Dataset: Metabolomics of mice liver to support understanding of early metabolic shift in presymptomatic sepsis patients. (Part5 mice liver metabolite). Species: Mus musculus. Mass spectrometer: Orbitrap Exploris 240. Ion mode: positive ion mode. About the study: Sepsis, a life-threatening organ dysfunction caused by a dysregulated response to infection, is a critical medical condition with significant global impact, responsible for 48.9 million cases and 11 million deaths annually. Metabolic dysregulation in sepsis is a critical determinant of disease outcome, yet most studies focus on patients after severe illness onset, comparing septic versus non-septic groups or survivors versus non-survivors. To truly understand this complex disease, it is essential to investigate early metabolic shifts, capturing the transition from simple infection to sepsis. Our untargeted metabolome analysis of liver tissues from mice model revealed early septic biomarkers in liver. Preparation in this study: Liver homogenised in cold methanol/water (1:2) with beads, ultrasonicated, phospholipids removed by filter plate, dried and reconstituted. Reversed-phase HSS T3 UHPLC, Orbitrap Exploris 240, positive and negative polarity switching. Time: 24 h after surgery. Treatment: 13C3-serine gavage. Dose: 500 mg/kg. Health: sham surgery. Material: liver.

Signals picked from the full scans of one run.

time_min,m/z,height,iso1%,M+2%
5.91,269.160,3.7e5,-,-
5.91,331.198,2.5e5,-,-
5.91,663.352,2.4e5,87,-
5.91,270.155,1.5e5,-,-
5.91,353.180,1.1e5,-,-
5.91,501.754,9.6e4,-,-
5.92,350.171,3.9e5,-,-
5.92,308.197,3.3e5,-,-
5.92,437.200,1.8e5,-,-
5.92,315.712,1.7e5,-,-
5.92,437.250,1.6e5,-,-
5.92,522.912,1.2e5,71,-
5.94,159.102,3.4e5,-,-
5.94,499.252,3.1e5,-,-
5.94,258.170,2.0e5,-,-
5.94,85.065,1.9e5,-,-
5.94,264.188,1.6e5,-,-
5.94,360.213,1.6e5,-,-
5.94,445.214,1.6e5,-,-
5.94,242.666,1.3e5,-,-
5.95,344.211,8.9e5,38,-
5.95,313.122,3.9e5,19,-
5.95,645.877,2.8e5,60,-
5.95,248.095,2.7e5,-,-
5.95,386.213,2.5e5,43,-
5.95,475.251,1.5e5,-,-
5.95,393.225,1.5e5,-,-
5.95,327.182,1.4e5,-,-
5.95,682.348,1.1e5,-,-
5.96,288.192,6.6e5,-,-
5.96,250.093,3.6e5,-,-
5.96,344.228,3.2e5,-,-
5.96,450.209,2.8e5,46,-
5.96,310.174,2.5e5,-,-
5.96,199.144,1.9e5,-,-
5.96,526.863,1.6e5,39,-
5.96,253.152,1.6e5,-,-
5.96,554.330,1.2e5,-,-
5.97,350.217,5.3e5,54,-
5.97,361.198,3.7e5,-,-
5.97,524.822,3.5e5,56,-
5.97,680.292,1.4e5,-,-
5.97,495.267,1.4e5,-,-
5.97,572.313,1.3e5,-,-
5.97,831.421,1.3e5,48,-
5.97,540.179,1.2e5,-,-
5.97,735.389,1.1e5,76,-
5.97,427.205,9.6e4,-,-
5.97,717.876,9.4e4,61,-
5.98,336.203,7.1e5,-,-
5.98,701.438,4.5e5,65,-
5.98,708.371,3.0e5,91,-
5.98,183.149,1.7e5,-,-
5.98,283.126,1.5e5,-,-
5.98,165.112,1.5e5,-,-
5.98,485.934,1.3e5,-,-
5.98,531.531,1.3e5,-,-
5.98,197.128,9.3e4,-,-
5.99,233.150,8.3e5,-,-
5.99,603.829,5.4e5,64,-
5.99,501.303,4.3e5,23,-
5.99,523.285,2.2e5,22,-
5.99,343.531,2.1e5,-,-
5.99,658.342,1.8e5,30,-
5.99,689.364,1.3e5,91,-
5.99,531.782,1.3e5,-,-
6.00,256.175,7.5e5,-,-
6.00,462.238,5.0e5,-,-
6.00,133.086,5.0e5,-,-
6.00,409.172,3.6e5,-,-
6.00,364.755,3.0e5,-,-
6.00,251.106,2.6e5,-,-
6.00,255.131,1.8e5,-,-
6.00,177.112,1.7e5,-,-
6.00,269.096,1.6e5,-,-
6.00,362.538,1.6e5,-,-
6.00,476.624,1.6e5,-,-
6.01,475.265,8.1e5,54,-
6.01,359.542,4.5e5,69,-
6.01,267.134,4.2e5,-,-
6.01,490.282,3.3e5,-,-
6.01,317.179,2.9e5,38,-
6.01,229.118,2.1e5,-,-
6.01,201.123,1.6e5,-,-
6.01,269.111,1.5e5,-,-
6.01,685.616,1.4e5,-,-
6.01,359.229,1.3e5,-,-
6.01,685.867,1.1e5,-,-
6.03,302.207,1.0e6,16,-
6.03,373.245,3.6e5,-,-
6.03,351.243,2.9e5,54,-
6.03,213.160,2.7e5,-,-
6.03,526.361,2.1e5,-,-
6.03,516.304,2.0e5,-,-
6.03,324.189,2.0e5,-,-
6.03,401.287,1.0e5,-,-
6.03,375.767,9.3e4,-,-
6.04,434.249,4.6e5,43,-
6.04,470.633,4.5e5,71,-
6.04,296.158,3.9e5,-,-
